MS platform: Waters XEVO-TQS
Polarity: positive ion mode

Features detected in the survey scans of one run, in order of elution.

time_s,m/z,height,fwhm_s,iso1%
576,177.739,3.4e6,20,-
576,310.992,2.4e6,12,-
576,150.331,2.1e6,12,-
578,178.316,3.2e6,18,-
578,178.380,3.1e6,18,-
578,222.436,1.9e6,12,-
580,193.941,3.3e6,18,-
580,139.061,1.9e6,16,-
582,294.536,2.4e6,18,-
584,295.561,2.6e6,16,-
584,221.668,1.9e6,16,-
584,122.795,1.7e6,18,-
588,194.133,2.9e6,18,-
590,224.357,2.5e6,20,-
590,183.823,1.5e6,10,-
